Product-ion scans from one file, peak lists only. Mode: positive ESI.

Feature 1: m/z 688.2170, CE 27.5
strong (>30%): 319.084 334.107 688.222
medium (5-30%): 290.081 304.060 318.076 320.090 336.120 610.132 626.163 670.153
weak (<5%): 302.081 321.098 335.110 439.102 582.139 596.122 611.146

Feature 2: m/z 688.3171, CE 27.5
strong (>30%): 69.034
medium (5-30%): 155.070 241.106
weak (<5%): 86.061 327.145 336.123

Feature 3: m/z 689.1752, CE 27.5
strong (>30%): 656.142 689.176
medium (5-30%): 595.113 613.125 623.108 641.118 659.137 671.165 674.151
weak (<5%): 320.091 336.089 627.138 628.144 631.133 638.131 642.129 643.129 646.158 655.132 657.146

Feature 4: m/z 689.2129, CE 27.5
strong (>30%): 689.214
medium (5-30%): 319.083 320.092 321.097 334.106 613.159 641.155 659.168
weak (<5%): 306.077 308.093 323.115 334.072 335.115 336.122 364.083 623.140 631.175 645.189 653.193 656.179 657.187 673.181

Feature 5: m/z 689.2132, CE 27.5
strong (>30%): 322.071 323.079 338.102 689.211
medium (5-30%): 249.078 277.072 305.069 306.076 307.084 319.083 320.092 320.128 321.095 334.107
weak (<5%): 294.075 308.055 322.107 323.113 336.123 352.080 352.119 641.152

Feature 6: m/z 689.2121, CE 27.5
strong (>30%): 306.077 322.071 323.078 334.106 338.102 689.217
medium (5-30%): 249.078 277.072 305.068 307.083 319.086 320.090 322.107 336.121 352.082
weak (<5%): 294.075 321.095 323.114 334.070 352.119 659.190 671.198

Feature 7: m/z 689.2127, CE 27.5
strong (>30%): 689.213
medium (5-30%): 338.140 352.081 442.129 456.150 468.148 470.124 471.132 484.139 486.155 645.187 673.179
weak (<5%): 181.050 320.092 336.123 364.118 485.148 493.141 500.171 507.158 657.186 659.167

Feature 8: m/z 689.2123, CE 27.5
strong (>30%): 689.213
medium (5-30%): 294.113 320.092 321.098 322.108 323.117 324.124 334.107 336.123 338.138 516.165
weak (<5%): 58.066 174.055 308.092 309.100 319.084 335.112 336.050 337.054 337.128 455.140 472.139

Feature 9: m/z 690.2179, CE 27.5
strong (>30%): 322.107
medium (5-30%): 307.084 690.218

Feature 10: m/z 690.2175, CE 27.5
strong (>30%): 322.107
medium (5-30%): 307.084 690.217
weak (<5%): 334.107

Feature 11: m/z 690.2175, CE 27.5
strong (>30%): 322.107
medium (5-30%): 307.084 319.083 334.107 690.214
weak (<5%): 320.090 336.119

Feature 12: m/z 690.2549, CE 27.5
strong (>30%): 319.084 334.107 690.254
medium (5-30%): 290.081 304.060 318.076
weak (<5%): 302.081 320.090 335.111 336.119

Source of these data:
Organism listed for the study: Coptis chinensis
Instrument: Q Exactive
Data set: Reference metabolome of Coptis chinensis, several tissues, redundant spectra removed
